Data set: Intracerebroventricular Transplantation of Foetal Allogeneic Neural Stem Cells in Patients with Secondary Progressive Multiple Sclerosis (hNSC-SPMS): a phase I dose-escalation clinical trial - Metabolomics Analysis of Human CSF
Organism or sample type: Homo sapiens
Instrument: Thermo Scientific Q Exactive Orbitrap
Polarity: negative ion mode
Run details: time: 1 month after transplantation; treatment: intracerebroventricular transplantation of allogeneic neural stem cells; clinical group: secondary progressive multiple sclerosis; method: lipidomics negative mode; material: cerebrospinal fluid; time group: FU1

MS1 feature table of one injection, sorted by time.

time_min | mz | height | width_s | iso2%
0.92 | 174.954 | 6.7e3 | 4 | -
0.93 | 171.077 | 1.4e4 | 59 | -
0.93 | 209.104 | 9.1e3 | 19 | -
0.93 | 246.136 | 7.8e3 | 3 | -
0.93 | 293.176 | 1.1e4 | 9 | -
0.93 | 524.136 | 9.3e3 | 9 | -
0.93 | 214.109 | 8.7e3 | 17 | -
0.93 | 146.024 | 7.7e3 | 4 | -
0.94 | 256.866 | 9.9e3 | 12 | -
0.95 | 317.162 | 7.9e3 | 6 | -
0.95 | 210.088 | 7.1e3 | 7 | -
0.95 | 145.061 | 6.7e3 | 3 | -
0.96 | 274.157 | 1.4e4 | 38 | -
0.96 | 242.056 | 8.2e3 | 4 | -
0.97 | 226.029 | 9.6e3 | 4 | -
0.97 | 239.871 | 7.6e3 | 5 | -
0.98 | 374.046 | 1.0e4 | 11 | -
0.98 | 298.178 | 9.6e3 | 6 | -
0.98 | 201.323 | 7.4e3 | 3 | -
0.98 | 225.160 | 1.7e4 | 38 | -
0.98 | 167.118 | 1.1e4 | 37 | -
0.98 | 257.240 | 9.8e3 | 26 | -
0.98 | 281.187 | 8.7e3 | 5 | -
0.98 | 242.873 | 7.6e3 | 7 | -
0.99 | 291.147 | 1.2e4 | 6 | -
0.99 | 281.151 | 1.1e4 | 37 | -
0.99 | 221.093 | 9.7e3 | 17 | -
0.99 | 195.139 | 9.3e3 | 5 | -
0.99 | 288.147 | 9.1e3 | 15 | -
0.99 | 223.376 | 8.8e3 | 3 | -
0.99 | 327.193 | 8.6e3 | 13 | -
0.99 | 194.082 | 8.5e3 | 18 | -
1.00 | 271.228 | 8.0e3 | 3 | -
1.00 | 398.982 | 6.8e3 | 3 | -
1.00 | 223.134 | 1.4e4 | 7 | -
1.00 | 226.156 | 9.3e3 | 17 | -
1.00 | 182.118 | 9.0e3 | 7 | -
1.00 | 163.050 | 8.9e3 | 7 | -
1.00 | 315.193 | 8.3e3 | 5 | -
1.00 | 210.133 | 6.5e3 | 4 | -
1.02 | 318.183 | 7.0e3 | 5 | -
1.03 | 319.034 | 5.8e4 | 8 | -
1.03 | 255.055 | 1.7e4 | 7 | -
1.03 | 399.040 | 1.1e4 | 4 | -
1.03 | 173.118 | 9.2e3 | 15 | -
1.03 | 209.067 | 9.0e3 | 5 | -
1.03 | 201.124 | 7.7e3 | 6 | -
1.03 | 207.077 | 7.5e3 | 6 | -
1.04 | 324.193 | 9.1e3 | 17 | -
1.04 | 128.071 | 7.0e3 | 2 | -
1.04 | 224.032 | 5.2e4 | 4 | -
1.04 | 187.087 | 1.6e4 | 39 | -
1.04 | 400.999 | 9.4e3 | 9 | -
1.05 | 253.156 | 1.7e4 | 39 | -
1.05 | 310.178 | 1.2e4 | 35 | -
1.05 | 231.114 | 1.1e4 | 12 | -
1.05 | 194.118 | 9.9e3 | 27 | -
1.05 | 244.155 | 9.7e3 | 11 | -
1.05 | 301.144 | 9.2e3 | 11 | -
1.05 | 191.019 | 8.8e3 | 3 | -
1.05 | 173.104 | 8.7e3 | 4 | -
1.06 | 232.120 | 8.5e3 | 8 | -
1.06 | 466.112 | 6.7e3 | 4 | -
1.06 | 375.025 | 1.1e4 | 9 | -
1.06 | 226.108 | 8.9e3 | 11 | -
1.07 | 151.070 | 8.0e3 | 10 | -
1.07 | 271.941 | 7.9e3 | 3 | -
1.08 | 508.121 | 1.2e4 | 18 | -
1.08 | 200.129 | 1.2e4 | 35 | -
1.08 | 316.058 | 1.1e4 | 2 | -
1.08 | 253.120 | 1.1e4 | 13 | -
1.08 | 194.129 | 1.1e4 | 6 | -
1.08 | 304.167 | 9.4e3 | 4 | -
1.08 | 138.074 | 8.9e3 | 3 | -
1.08 | 594.124 | 1.8e4 | 39 | -
1.08 | 160.935 | 1.4e4 | 17 | -
1.08 | 335.975 | 1.3e4 | 10 | -
1.08 | 203.904 | 1.1e4 | 27 | -
1.09 | 447.134 | 3.8e4 | 6 | -
1.09 | 140.082 | 1.9e4 | 60 | -
1.09 | 198.905 | 1.7e4 | 36 | -
1.10 | 157.122 | 6.7e4 | 47 | -
1.10 | 201.904 | 2.5e4 | 12 | -
1.10 | 143.081 | 1.4e4 | 51 | -
1.10 | 134.071 | 7.3e3 | 6 | -
1.11 | 322.051 | 3.8e4 | 7 | -
1.11 | 255.135 | 3.5e4 | 63 | -
1.11 | 377.985 | 2.6e4 | 3 | -
1.11 | 202.903 | 2.6e4 | 26 | -
1.11 | 226.144 | 2.4e4 | 35 | -
1.11 | 156.066 | 2.4e4 | 21 | -
1.11 | 745.139 | 2.0e4 | 12 | -
1.11 | 422.851 | 1.8e4 | 3 | -
1.11 | 447.083 | 1.3e4 | 14 | -
1.11 | 239.445 | 9.3e4 | 4 | -
1.11 | 261.042 | 7.9e4 | 6 | -
1.11 | 446.085 | 2.3e4 | 6 | -
1.11 | 228.124 | 2.3e4 | 19 | -
1.11 | 294.183 | 1.9e4 | 22 | -
1.11 | 355.001 | 1.8e4 | 4 | -
1.11 | 192.102 | 1.5e4 | 17 | -
1.11 | 149.060 | 1.2e4 | 19 | -
1.11 | 185.129 | 1.1e4 | 35 | -
1.12 | 321.062 | 1.2e5 | 5 | -
1.12 | 223.120 | 8.5e4 | 4 | -
1.12 | 242.038 | 6.2e4 | 5 | -
1.12 | 239.163 | 2.3e4 | 6 | -
1.12 | 237.044 | 2.1e4 | 4 | -
1.12 | 206.129 | 2.0e4 | 18 | -
1.12 | 345.034 | 1.9e4 | 8 | -
1.12 | 148.087 | 9.6e3 | 6 | -
1.13 | 174.992 | 4.4e4 | 53 | -
1.13 | 744.141 | 2.6e4 | 42 | -
1.13 | 192.981 | 2.3e4 | 7 | -
1.13 | 210.113 | 1.9e4 | 24 | -
1.13 | 191.118 | 1.5e4 | 12 | -
1.13 | 238.673 | 7.4e4 | 8 | -
1.13 | 202.029 | 7.3e4 | 5 | -
1.13 | 222.936 | 6.4e4 | 9 | -
1.13 | 224.672 | 2.8e4 | 7 | -
1.13 | 299.051 | 1.8e4 | 8 | -
1.14 | 275.114 | 3.1e4 | 32 | -
1.15 | 145.076 | 1.5e4 | 58 | -
1.15 | 163.050 | 1.2e4 | 5 | -
1.15 | 223.379 | 6.0e4 | 6 | -
1.15 | 204.903 | 2.6e4 | 10 | -
1.15 | 308.162 | 1.9e4 | 11 | -
1.15 | 335.975 | 1.6e4 | 18 | -
1.15 | 274.156 | 1.6e4 | 4 | -
1.15 | 151.069 | 1.5e4 | 2 | -
1.16 | 137.071 | 1.1e5 | 4 | -
1.16 | 143.045 | 7.2e4 | 2 | -
1.16 | 223.122 | 5.1e4 | 4 | -
1.16 | 194.905 | 3.1e4 | 38 | -
1.16 | 189.103 | 2.2e4 | 53 | -
1.16 | 214.144 | 2.2e4 | 10 | -
1.16 | 202.903 | 1.9e4 | 6 | -
1.16 | 175.133 | 1.5e4 | 10 | -
1.16 | 141.052 | 1.3e4 | 4 | -
1.16 | 187.097 | 1.2e4 | 8 | -
1.16 | 142.050 | 7.4e3 | 4 | -
1.17 | 242.176 | 4.5e4 | 38 | -
1.17 | 301.167 | 1.8e4 | 9 | -
1.17 | 126.055 | 1.7e4 | 18 | -
1.17 | 200.082 | 1.6e4 | 11 | -
1.17 | 160.051 | 1.3e4 | 5 | -
1.17 | 158.071 | 8.6e3 | 6 | -
1.18 | 161.045 | 7.2e4 | 17 | -
1.18 | 235.978 | 2.9e4 | 35 | -
1.18 | 261.099 | 1.6e4 | 4 | -
1.18 | 146.081 | 1.3e4 | 15 | -
1.18 | 191.128 | 1.2e4 | 8 | -
1.18 | 169.086 | 1.2e4 | 4 | -
1.18 | 135.044 | 1.0e4 | 10 | -
1.18 | 136.039 | 9.3e3 | 4 | -
1.18 | 142.040 | 8.3e3 | 4 | -
1.18 | 162.892 | 6.0e4 | 5 | -
1.18 | 275.152 | 2.9e4 | 59 | -
1.18 | 144.066 | 2.0e4 | 45 | -
1.18 | 167.118 | 1.3e4 | 17 | -
1.18 | 136.050 | 1.2e4 | 5 | -
1.18 | 173.092 | 9.0e3 | 5 | -
1.19 | 160.935 | 1.8e4 | 9 | -
1.19 | 222.318 | 1.7e4 | 7 | -
1.19 | 203.904 | 1.3e4 | 6 | -
1.19 | 189.979 | 1.3e4 | 10 | -
1.19 | 198.905 | 1.1e4 | 5 | -
1.19 | 129.091 | 9.3e3 | 3 | -
1.19 | 159.032 | 8.3e3 | 3 | -
1.19 | 134.071 | 7.4e3 | 4 | -
1.19 | 137.071 | 9.8e4 | 2 | -
1.19 | 157.122 | 5.3e4 | 4 | -
1.19 | 218.094 | 1.4e4 | 9 | -
1.19 | 178.087 | 1.0e4 | 7 | -
1.20 | 270.146 | 2.1e4 | 9 | -
1.20 | 273.136 | 2.0e4 | 9 | -
1.20 | 236.104 | 2.0e4 | 4 | -
1.20 | 247.120 | 1.7e4 | 8 | -
1.20 | 462.138 | 1.2e4 | 8 | -
1.20 | 160.087 | 1.2e4 | 8 | -
1.20 | 182.101 | 1.2e4 | 2 | -
1.20 | 240.136 | 1.1e4 | 5 | -
1.21 | 239.448 | 3.4e4 | 5 | -
1.21 | 238.990 | 2.1e4 | 7 | -
1.21 | 179.101 | 1.5e4 | 18 | -
1.21 | 281.187 | 1.3e4 | 6 | -
1.21 | 285.027 | 1.1e4 | 2 | -
1.21 | 179.070 | 1.1e4 | 2 | -
1.21 | 154.086 | 6.1e4 | 57 | -
1.21 | 159.014 | 3.3e4 | 68 | -
1.21 | 252.135 | 1.9e4 | 7 | -
1.21 | 163.060 | 1.7e4 | 6 | -
1.21 | 168.002 | 1.5e4 | 24 | -
1.21 | 237.136 | 1.4e4 | 5 | -
1.21 | 226.156 | 1.1e4 | 5 | -
1.21 | 129.055 | 9.6e3 | 23 | -
1.21 | 361.013 | 9.2e3 | 4 | -
1.21 | 154.061 | 8.5e3 | 2 | -
1.22 | 211.133 | 1.7e4 | 5 | -
1.22 | 173.118 | 1.2e4 | 7 | -
